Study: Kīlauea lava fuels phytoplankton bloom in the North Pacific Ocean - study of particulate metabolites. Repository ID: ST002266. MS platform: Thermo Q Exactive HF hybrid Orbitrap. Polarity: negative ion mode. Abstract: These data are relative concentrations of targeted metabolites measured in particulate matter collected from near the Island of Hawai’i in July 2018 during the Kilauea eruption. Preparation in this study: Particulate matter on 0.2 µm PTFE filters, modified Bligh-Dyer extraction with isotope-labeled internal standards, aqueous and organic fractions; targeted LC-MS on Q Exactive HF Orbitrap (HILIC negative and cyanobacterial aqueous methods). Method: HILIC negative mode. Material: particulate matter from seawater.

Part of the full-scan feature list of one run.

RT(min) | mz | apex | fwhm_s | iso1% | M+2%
5.77 | 111.0189 | 8.3e5 | 13 | - | -
5.77 | 60.9830 | 5.3e5 | 7 | - | -
5.77 | 279.0392 | 4.5e5 | 22 | - | -
5.86 | 116.9275 | 1.9e6 | 182 | - | -
5.88 | 106.0400 | 4.5e5 | 4 | - | -
5.97 | 60.9830 | 5.5e5 | 14 | - | -
5.99 | 114.9352 | 7.6e5 | 159 | - | -
6.05 | 61.0006 | 6.2e5 | 64 | - | -
6.05 | 61.1147 | 4.0e5 | 26 | - | -
6.07 | 164.0711 | 4.0e5 | 23 | - | -
6.07 | 106.0400 | 3.8e5 | 5 | - | -
6.14 | 76.9689 | 2.1e6 | 550 | - | -
6.14 | 60.9830 | 6.8e5 | 15 | - | -
6.21 | 61.0016 | 3.7e5 | 8 | - | -
6.24 | 60.8694 | 4.0e5 | 13 | - | -
6.29 | 106.0400 | 6.7e5 | 4 | - | -
6.36 | 94.9795 | 1.3e7 | 383 | - | -
6.36 | 61.9871 | 3.2e6 | 25 | - | -
6.41 | 60.9831 | 5.3e5 | 14 | - | -
6.44 | 89.0233 | 8.5e5 | 7 | - | -
6.50 | 135.0304 | 5.8e5 | 22 | - | -
6.52 | 60.9828 | 5.0e5 | 6 | - | -
6.53 | 89.0233 | 1.6e6 | 31 | - | -
6.58 | 61.9871 | 3.2e6 | 6 | - | -
6.59 | 60.8693 | 3.6e5 | 4 | - | -
6.63 | 61.9871 | 3.3e6 | 4 | - | -
6.72 | 96.9764 | 4.1e5 | 386 | - | -
6.75 | 61.9871 | 3.4e6 | 6 | - | -
6.82 | 74.9926 | 6.4e5 | 37 | - | -
6.82 | 60.8695 | 3.7e5 | 6 | - | -
6.82 | 61.1146 | 3.6e5 | 14 | - | -
6.84 | 140.9855 | 4.1e5 | 20 | - | -
6.87 | 61.0007 | 6.5e5 | 34 | - | -
6.96 | 154.9466 | 1.5e6 | 124 | - | -
6.98 | 106.0400 | 7.8e5 | 6 | - | -
7.04 | 60.0080 | 1.3e6 | 104 | 10 | -
7.04 | 60.9832 | 5.4e5 | 13 | - | -
7.06 | 166.0537 | 4.6e6 | 558 | - | -
7.06 | 61.9871 | 4.4e6 | 11 | - | -
7.06 | 194.9055 | 1.4e6 | 120 | - | -
7.12 | 130.0864 | 6.3e5 | 16 | - | -
7.13 | 106.0400 | 6.8e5 | 6 | - | -
7.23 | 61.1147 | 3.7e5 | 24 | - | -
7.26 | 106.0400 | 9.5e5 | 4 | - | -
7.29 | 172.9573 | 2.4e6 | 125 | - | -
7.30 | 60.9832 | 5.9e5 | 18 | - | -
7.36 | 61.9871 | 3.6e6 | 16 | - | -
7.44 | 61.0006 | 5.3e5 | 17 | - | -
7.47 | 61.9871 | 3.8e6 | 6 | - | -
7.50 | 339.9046 | 9.7e5 | 379 | - | -
7.52 | 74.9926 | 1.1e6 | 43 | - | -
7.53 | 61.9871 | 3.3e6 | 5 | - | -
7.56 | 60.9830 | 5.8e5 | 19 | - | -
7.56 | 128.9929 | 5.4e5 | 5 | - | -
7.60 | 126.9972 | 1.3e7 | 25 | - | -
7.60 | 124.9904 | 4.3e6 | 13 | 6 | 5
7.60 | 95.9831 | 1.1e6 | 15 | - | -
7.60 | 106.0400 | 9.9e5 | 9 | - | -
7.60 | 79.9562 | 5.8e5 | 12 | - | -
7.61 | 61.9871 | 3.0e6 | 8 | - | -
7.61 | 60.8694 | 3.6e5 | 23 | - | -
7.63 | 74.9926 | 1.2e6 | 6 | - | -
7.64 | 128.0344 | 5.8e6 | 14 | 6 | -
7.66 | 266.0898 | 3.9e5 | 15 | - | -
7.67 | 60.0080 | 1.6e6 | 70 | - | -
7.69 | 60.9919 | 3.9e8 | 585 | 2 | 1
7.69 | 107.0352 | 4.0e5 | 6 | - | -
7.70 | 162.0415 | 7.5e5 | 20 | - | -
7.70 | 95.9791 | 6.0e5 | 155 | - | -
7.73 | 61.9871 | 3.1e6 | 5 | - | -
7.73 | 61.9960 | 5.4e5 | 579 | - | -
7.83 | 267.0740 | 7.1e5 | 19 | - | -
7.83 | 114.9352 | 5.2e5 | 98 | - | -
7.84 | 60.9829 | 6.1e5 | 24 | - | -
7.97 | 61.9871 | 3.2e6 | 12 | - | -
7.97 | 61.1147 | 3.8e5 | 33 | - | -
7.97 | 60.8694 | 3.7e5 | 9 | - | -
8.00 | 60.9830 | 6.4e5 | 8 | - | -
8.03 | 123.9011 | 3.7e5 | 83 | - | -
8.11 | 60.9825 | 4.4e5 | 6 | - | -
8.17 | 61.9871 | 3.3e6 | 9 | - | -
8.17 | 60.9830 | 5.4e5 | 22 | - | -
8.20 | 74.9926 | 1.7e6 | 32 | - | -
8.20 | 132.9834 | 3.5e5 | 33 | - | -
8.21 | 123.9011 | 3.8e5 | 19 | - | -
8.30 | 61.9871 | 3.2e6 | 5 | - | -
8.33 | 74.9926 | 1.7e6 | 10 | - | -
8.35 | 160.0972 | 6.5e5 | 14 | - | -
8.37 | 170.9963 | 8.7e5 | 130 | - | -
8.38 | 133.0147 | 3.9e5 | 10 | - | -
8.39 | 150.0413 | 2.7e6 | 11 | 7 | -
8.39 | 61.1147 | 4.3e5 | 46 | - | -
8.42 | 90.9702 | 1.1e6 | 53 | - | -
8.44 | 248.9735 | 5.5e7 | 473 | 2 | -
8.44 | 61.9871 | 8.3e6 | 3 | - | -
8.44 | 560.8764 | 8.7e5 | 4 | - | -
8.44 | 346.8723 | 5.0e5 | 4 | - | -
8.44 | 60.8695 | 3.6e5 | 13 | - | -
8.44 | 107.0352 | 3.5e5 | 7 | - | -
8.49 | 106.0400 | 7.2e5 | 14 | - | -
8.58 | 252.8843 | 1.1e6 | 45 | - | -
8.62 | 254.8823 | 1.2e6 | 46 | - | -
8.64 | 182.8244 | 2.4e6 | 35 | - | -
8.65 | 180.8265 | 1.3e6 | 14 | - | -
8.70 | 158.8443 | 5.0e5 | 27 | - | -
8.73 | 160.8423 | 9.2e5 | 29 | - | -
8.75 | 60.9829 | 5.8e5 | 23 | - | -
8.79 | 299.6855 | 3.8e5 | 35 | - | -
8.81 | 178.8435 | 1.4e6 | 30 | - | -
8.81 | 61.0007 | 5.9e5 | 50 | - | -
8.82 | 80.9157 | 7.0e7 | 28 | - | -
8.82 | 264.7368 | 1.3e7 | 17 | - | -
8.82 | 260.7409 | 4.0e6 | 17 | - | -
8.82 | 74.9926 | 2.3e6 | 28 | - | -
8.82 | 180.8416 | 1.5e6 | 29 | - | -
8.82 | 106.0400 | 9.6e5 | 3 | - | -
8.82 | 296.6891 | 6.9e5 | 29 | - | -
8.82 | 83.0239 | 4.6e5 | 4 | - | -
8.82 | 151.0254 | 3.6e5 | 13 | - | -
8.84 | 78.9177 | 6.1e7 | 28 | - | -
8.84 | 60.8694 | 3.6e5 | 13 | - | -
8.86 | 266.7347 | 5.3e6 | 17 | 10 | 10
8.86 | 140.9184 | 3.8e6 | 30 | - | -
8.86 | 162.8402 | 4.8e5 | 27 | - | -
8.87 | 262.7389 | 1.2e7 | 17 | 12 | -
8.87 | 142.9164 | 4.1e6 | 29 | 2 | -
8.87 | 392.8199 | 1.3e6 | 32 | - | -
8.87 | 298.6867 | 7.4e5 | 29 | - | -
8.87 | 60.9828 | 5.2e5 | 8 | - | -
8.87 | 261.7417 | 4.8e5 | 17 | - | -
8.89 | 265.7377 | 1.4e6 | 17 | - | -
8.90 | 222.7647 | 9.4e5 | 23 | - | -
8.90 | 390.8220 | 8.8e5 | 31 | - | -
8.90 | 224.7628 | 7.2e5 | 23 | - | -
8.90 | 220.7666 | 5.4e5 | 19 | - | -
8.90 | 394.8179 | 4.1e5 | 30 | - | -
8.92 | 300.6838 | 4.6e5 | 29 | - | -
8.95 | 155.0012 | 4.9e5 | 9 | - | -
8.98 | 305.6796 | 7.7e5 | 37 | - | -
8.99 | 303.6816 | 1.3e6 | 37 | - | -
8.99 | 106.0400 | 1.3e6 | 4 | - | -
8.99 | 107.0353 | 4.6e5 | 4 | - | -
9.01 | 60.9831 | 6.0e5 | 14 | - | -
9.04 | 184.8224 | 1.2e6 | 17 | - | -
9.07 | 169.8490 | 7.9e5 | 43 | - | -
9.07 | 167.8509 | 6.2e5 | 42 | - | -
9.07 | 60.9830 | 4.0e5 | 7 | - | -
9.13 | 90.9702 | 1.4e6 | 48 | - | -
9.25 | 102.9876 | 3.7e5 | 59 | - | -
9.27 | 61.9871 | 2.1e6 | 6 | - | -
9.27 | 337.9066 | 1.6e6 | 18 | - | -
9.27 | 339.9046 | 6.9e5 | 19 | - | -
9.27 | 116.9275 | 6.6e5 | 14 | - | -
9.27 | 76.9902 | 5.0e5 | 83 | - | -
9.30 | 74.9926 | 2.9e6 | 53 | - | -
9.30 | 90.9702 | 1.3e6 | 27 | - | -
9.30 | 172.9574 | 7.1e5 | 12 | - | -
9.30 | 154.9466 | 4.1e5 | 11 | - | -
9.31 | 155.0012 | 8.0e5 | 13 | - | -
9.31 | 132.9834 | 6.1e5 | 30 | - | -
9.33 | 61.9871 | 2.1e6 | 16 | - | -
9.35 | 106.0400 | 4.9e5 | 8 | - | -
9.35 | 194.9055 | 3.9e5 | 14 | - | -
9.35 | 75.9934 | 3.9e5 | 83 | - | -
9.35 | 114.9352 | 3.7e5 | 7 | - | -
9.36 | 346.8723 | 8.3e5 | 10 | - | -
9.36 | 123.9011 | 7.8e5 | 13 | - | -
9.38 | 348.8700 | 5.6e5 | 12 | - | -
9.41 | 60.9832 | 5.4e5 | 16 | - | -
9.42 | 134.8937 | 7.0e5 | 5 | - | -
9.45 | 169.8333 | 7.1e5 | 18 | - | -
9.53 | 167.8361 | 5.5e5 | 18 | - | -
9.54 | 132.8669 | 2.0e6 | 10 | - | -
9.57 | 136.8907 | 4.6e5 | 40 | - | -
9.59 | 155.9103 | 1.3e6 | 6 | - | -
9.62 | 136.8622 | 7.1e5 | 56 | - | -
9.63 | 132.8669 | 2.2e6 | 9 | - | -
9.63 | 134.8937 | 1.4e6 | 41 | - | -
9.63 | 106.0400 | 8.0e5 | 4 | - | -
9.65 | 155.9104 | 1.5e6 | 46 | - | -
9.66 | 134.8641 | 1.6e6 | 57 | - | -
9.66 | 157.9075 | 1.2e6 | 47 | - | -
9.71 | 166.0364 | 4.4e5 | 12 | - | -
9.76 | 132.8670 | 2.1e6 | 40 | - | -
9.82 | 94.9559 | 3.7e5 | 49 | - | -
9.82 | 230.9040 | 3.4e5 | 22 | - | -
9.83 | 186.8823 | 3.7e5 | 34 | - | -
9.85 | 206.8456 | 5.8e5 | 23 | - | -
9.85 | 210.9315 | 5.2e5 | 65 | - | -
9.85 | 204.8485 | 3.5e5 | 26 | - | -
9.86 | 92.9588 | 9.2e5 | 49 | - | -
9.86 | 98.9657 | 6.5e5 | 20 | - | -
9.86 | 208.8429 | 3.8e5 | 23 | 23 | 36
9.90 | 244.0828 | 3.2e6 | 8 | 12 | -
9.90 | 133.8861 | 1.9e6 | 12 | - | -
9.91 | 224.8119 | 3.1e6 | 26 | 25 | 83
9.91 | 222.8148 | 1.7e6 | 26 | - | -
9.91 | 208.9344 | 1.3e6 | 69 | - | -
9.91 | 228.8062 | 1.1e6 | 25 | 24 | 32
9.91 | 338.0060 | 5.0e5 | 8 | 33 | 84
9.91 | 223.8156 | 5.0e5 | 22 | - | -
9.93 | 322.7294 | 3.8e5 | 17 | 31 | -
9.94 | 197.8076 | 4.2e6 | 5 | - | -
9.94 | 162.8418 | 5.8e5 | 34 | - | -
9.94 | 164.8390 | 5.6e5 | 28 | - | -
9.96 | 133.8860 | 2.3e6 | 4 | - | -
9.97 | 320.7323 | 5.2e5 | 21 | - | -
9.97 | 318.7352 | 4.6e5 | 17 | - | -
9.97 | 188.8793 | 4.2e5 | 42 | - | -
10.06 | 133.8861 | 2.9e6 | 6 | - | -
10.12 | 232.9247 | 1.2e6 | 50 | - | -
10.12 | 286.9124 | 9.5e5 | 45 | - | -
10.14 | 144.8688 | 1.7e6 | 12 | - | -
10.14 | 217.0483 | 9.1e5 | 15 | 9 | 35
10.19 | 133.8861 | 3.0e6 | 7 | - | -
10.19 | 98.9657 | 8.1e5 | 29 | - | -
10.23 | 289.0701 | 2.5e6 | 12 | 11 | 33
10.23 | 106.0400 | 4.0e5 | 4 | - | -
10.23 | 196.0646 | 3.7e5 | 60 | - | -
10.28 | 61.9954 | 1.3e6 | 4 | - | -
10.30 | 144.8688 | 2.8e6 | 9 | - | -
10.31 | 246.0574 | 7.7e5 | 65 | - | -
10.31 | 288.9094 | 4.4e5 | 44 | - | -
10.37 | 144.8688 | 3.0e6 | 5 | - | -
10.37 | 154.0171 | 6.4e5 | 11 | - | -
10.39 | 106.0400 | 4.3e5 | 5 | - | -
10.42 | 167.0204 | 1.2e7 | 7 | 5 | 1
10.45 | 136.8799 | 5.0e5 | 45 | - | -
10.48 | 98.9657 | 8.5e5 | 7 | - | -
10.50 | 135.8831 | 4.9e5 | 43 | - | -
10.51 | 94.9240 | 5.2e5 | 41 | - | -
10.55 | 135.0289 | 7.7e5 | 7 | - | -
10.55 | 92.9269 | 7.6e5 | 41 | - | -
10.56 | 245.0434 | 1.4e6 | 7 | 7 | -
10.56 | 338.9664 | 4.3e5 | 7 | 15 | 77
10.59 | 72.9419 | 6.4e5 | 17 | - | -
10.61 | 144.8688 | 3.9e6 | 16 | - | -
10.61 | 146.8659 | 3.8e6 | 31 | - | -
10.61 | 148.8630 | 1.3e6 | 29 | - | -
10.61 | 70.9449 | 6.1e5 | 21 | - | -
10.61 | 203.0558 | 4.2e5 | 6 | - | -
10.64 | 130.8883 | 1.0e8 | 47 | 11 | 42
10.64 | 128.8912 | 9.2e7 | 47 | 13 | -
10.64 | 134.8826 | 7.7e6 | 47 | - | -
10.64 | 136.8798 | 5.0e5 | 4 | - | -
10.65 | 110.9250 | 2.8e6 | 54 | 13 | 83
10.65 | 98.9657 | 1.1e6 | 8 | - | -
10.65 | 126.9027 | 8.0e5 | 45 | - | -
10.65 | 114.9193 | 6.5e5 | 48 | - | -
10.67 | 224.8119 | 4.7e6 | 6 | - | -
10.67 | 226.8090 | 3.8e6 | 6 | 21 | -
10.67 | 222.8148 | 2.4e6 | 6 | - | -
10.67 | 96.9687 | 2.3e6 | 64 | - | -
10.67 | 206.8456 | 9.0e5 | 6 | - | -
10.67 | 208.8428 | 5.7e5 | 6 | - | -
10.67 | 186.8822 | 4.8e5 | 6 | - | -
10.68 | 92.9588 | 1.3e6 | 14 | 13 | 35
10.68 | 108.9364 | 3.9e5 | 14 | - | -
10.70 | 80.9157 | 1.7e6 | 82 | - | -
10.70 | 78.9177 | 1.4e6 | 80 | - | -
10.70 | 60.9830 | 4.2e5 | 7 | - | -
10.70 | 169.8333 | 4.1e5 | 5 | - | -
10.73 | 128.8912 | 3.8e7 | 5 | - | -
10.73 | 132.8669 | 3.7e6 | 7 | - | -
10.73 | 134.8641 | 2.6e6 | 7 | - | -
10.73 | 208.9344 | 1.2e6 | 4 | - | -
10.73 | 210.9315 | 4.1e5 | 4 | - | -
10.81 | 166.0537 | 7.5e5 | 131 | 8 | -
10.81 | 345.1309 | 3.6e5 | 11 | 19 | -
10.87 | 95.9791 | 5.2e5 | 32 | - | -
10.91 | 132.8669 | 3.3e6 | 4 | - | -
10.91 | 134.8642 | 2.6e6 | 4 | - | -
10.91 | 110.9250 | 1.3e6 | 4 | - | -
10.91 | 112.9221 | 1.2e6 | 4 | - | -
10.91 | 208.9344 | 1.0e6 | 4 | - | -
10.91 | 136.8622 | 9.0e5 | 4 | - | -
10.91 | 210.9316 | 4.9e5 | 6 | - | -
10.93 | 61.9871 | 1.4e6 | 29 | - | -
10.94 | 94.9795 | 9.9e6 | 74 | - | -
10.94 | 76.9689 | 1.9e6 | 72 | - | -
10.94 | 243.0987 | 4.7e5 | 9 | 21 | -
10.94 | 134.9597 | 4.4e5 | 27 | - | -
10.96 | 154.9467 | 4.9e5 | 16 | - | -
10.97 | 124.0064 | 4.7e6 | 9 | 2 | 5
10.97 | 172.9574 | 8.1e5 | 16 | - | -
10.97 | 91.0581 | 4.0e5 | 8 | - | -
11.00 | 60.9831 | 5.1e5 | 9 | - | -
11.02 | 128.0316 | 1.3e6 | 11 | - | -
11.02 | 221.0665 | 4.5e5 | 9 | - | -
11.03 | 60.9836 | 4.1e5 | 7 | - | -
11.05 | 60.8694 | 4.1e5 | 5 | - | -
11.05 | 61.1147 | 3.9e5 | 15 | - | -
11.08 | 115.0027 | 8.6e5 | 10 | - | -
11.08 | 80.9640 | 4.6e5 | 25 | - | -
11.08 | 71.0126 | 3.4e5 | 10 | - | -
11.11 | 171.0058 | 3.6e5 | 9 | - | -
11.13 | 60.9830 | 5.1e5 | 5 | - | -
11.22 | 132.9834 | 1.3e6 | 33 | - | -
11.22 | 60.9829 | 5.6e5 | 10 | - | -
11.23 | 96.9590 | 4.3e5 | 4 | - | -
11.26 | 346.8723 | 9.1e5 | 181 | - | -
11.26 | 348.8700 | 6.5e5 | 112 | - | -
11.34 | 106.0400 | 9.1e5 | 4 | - | -
11.34 | 107.0352 | 4.7e5 | 5 | - | -
11.40 | 115.0026 | 1.1e6 | 9 | - | -
11.40 | 71.0126 | 4.8e5 | 10 | - | -
11.42 | 145.0610 | 4.3e5 | 11 | - | -
11.43 | 60.9829 | 6.5e5 | 9 | - | -
11.43 | 102.9876 | 5.9e5 | 47 | - | -
11.43 | 60.8693 | 3.5e5 | 6 | - | -
11.52 | 267.0726 | 3.3e6 | 11 | 9 | -
11.57 | 60.9831 | 5.1e5 | 9 | - | -
11.58 | 255.2333 | 5.2e5 | 338 | - | -
11.60 | 341.1094 | 1.3e6 | 11 | 14 | -
11.60 | 331.1153 | 5.1e5 | 11 | - | -
11.64 | 219.0508 | 3.5e5 | 9 | - | -
11.67 | 132.9834 | 1.7e6 | 37 | - | -
11.69 | 106.0400 | 4.7e5 | 5 | - | -
11.70 | 76.9902 | 9.7e5 | 60 | - | -
11.74 | 61.0012 | 4.1e5 | 6 | - | -
11.84 | 60.9831 | 5.9e5 | 5 | - | -
11.86 | 76.9902 | 9.3e5 | 9 | - | -
11.87 | 60.8694 | 3.5e5 | 12 | - | -
11.89 | 74.0236 | 4.3e5 | 10 | - | -
11.90 | 121.0285 | 6.0e5 | 18 | - | -
11.92 | 165.0187 | 1.5e6 | 16 | 10 | -
11.98 | 60.9830 | 6.1e5 | 10 | - | -
11.98 | 214.0484 | 5.4e5 | 12 | - | -
12.01 | 106.0400 | 6.0e5 | 9 | - | -
12.15 | 80.9157 | 1.1e6 | 23 | - | -
12.20 | 60.9831 | 5.8e5 | 11 | - | -
12.23 | 106.0400 | 9.7e5 | 4 | - | -
12.23 | 107.0352 | 6.2e5 | 7 | - | -
12.23 | 109.0397 | 3.5e5 | 6 | - | -
12.26 | 102.0549 | 4.0e5 | 13 | - | -
12.28 | 146.0450 | 2.6e6 | 13 | 6 | -
12.28 | 128.0343 | 4.7e5 | 11 | - | -
12.29 | 186.0254 | 4.6e5 | 14 | - | -
12.29 | 61.1147 | 4.1e5 | 95 | - | -
12.29 | 60.8694 | 3.9e5 | 12 | - | -
12.34 | 317.0552 | 6.2e6 | 10 | 9 | 5
12.37 | 60.9830 | 5.7e5 | 5 | - | -
12.38 | 61.0016 | 4.0e5 | 5 | - | -
12.47 | 341.1094 | 6.9e5 | 10 | 17 | -
12.60 | 132.0293 | 5.1e5 | 10 | - | -
12.67 | 102.9876 | 7.3e5 | 83 | - | -
12.67 | 190.9745 | 5.5e5 | 216 | - | -
12.69 | 106.0400 | 3.8e5 | 11 | - | -
12.72 | 60.9831 | 6.8e5 | 20 | - | -
12.72 | 114.9352 | 3.5e5 | 25 | - | -
12.75 | 62.9961 | 4.0e6 | 127 | - | -
12.77 | 76.9902 | 1.1e6 | 129 | - | -
12.78 | 61.0006 | 6.6e5 | 73 | - | -
12.80 | 123.9011 | 9.7e5 | 242 | - | -
12.83 | 132.9834 | 1.8e6 | 79 | - | -
12.86 | 74.9926 | 7.0e6 | 235 | - | -
12.89 | 80.9157 | 9.1e5 | 61 | - | -
12.89 | 60.9824 | 3.8e5 | 4 | - | -
12.90 | 212.0748 | 7.3e7 | 637 | 11 | -
12.90 | 156.0117 | 6.4e6 | 175 | 8 | 5
12.90 | 80.9640 | 9.2e5 | 21 | - | -
12.98 | 106.0400 | 1.3e6 | 5 | - | -
12.98 | 107.0353 | 4.8e5 | 6 | - | -
12.98 | 83.0239 | 4.3e5 | 4 | - | -
12.98 | 109.0397 | 4.1e5 | 6 | - | -
13.01 | 102.9876 | 6.4e5 | 13 | - | -
13.01 | 171.0058 | 5.9e5 | 12 | - | -
13.01 | 60.9829 | 5.8e5 | 8 | - | -
13.04 | 121.0434 | 2.4e6 | 12 | 5 | -
13.06 | 117.0183 | 7.1e5 | 12 | - | -
13.06 | 133.9842 | 5.1e5 | 224 | - | -
13.07 | 214.0707 | 3.2e6 | 637 | - | -
13.09 | 106.0400 | 4.2e5 | 8 | - | -
13.13 | 171.0154 | 5.2e5 | 13 | - | -
13.18 | 215.0740 | 3.7e5 | 130 | - | -
13.18 | 114.9352 | 3.4e5 | 11 | - | -
13.21 | 116.9275 | 6.3e5 | 179 | - | -
13.24 | 125.8991 | 4.1e5 | 217 | - | -
13.26 | 75.9934 | 1.0e6 | 225 | - | -
13.27 | 106.0400 | 1.0e6 | 5 | - | -
13.30 | 61.0020 | 4.0e5 | 5 | - | -
13.32 | 102.9876 | 7.5e5 | 73 | - | -
13.36 | 132.9834 | 1.8e6 | 43 | - | -
13.42 | 60.9830 | 6.4e5 | 27 | - | -
13.48 | 107.0352 | 4.2e5 | 5 | - | -
13.50 | 60.8696 | 3.9e5 | 8 | - | -
13.53 | 134.9810 | 5.8e5 | 53 | - | -
13.53 | 114.9352 | 3.8e5 | 17 | - | -
13.56 | 61.0007 | 6.3e5 | 100 | - | -
13.59 | 165.0187 | 4.6e5 | 12 | - | -
13.67 | 60.9830 | 6.5e5 | 10 | - | -
13.71 | 106.0400 | 7.2e5 | 5 | - | -
13.74 | 114.9352 | 3.8e5 | 6 | - | -
13.76 | 61.1147 | 4.5e5 | 62 | - | -
13.76 | 60.8694 | 4.3e5 | 15 | - | -
13.81 | 133.0133 | 7.2e5 | 11 | - | -
13.82 | 135.9442 | 4.3e5 | 113 | - | -
13.87 | 60.9832 | 5.8e5 | 11 | - | -
13.94 | 114.9352 | 3.8e5 | 15 | - | -
13.96 | 132.9833 | 1.5e6 | 5 | - | -
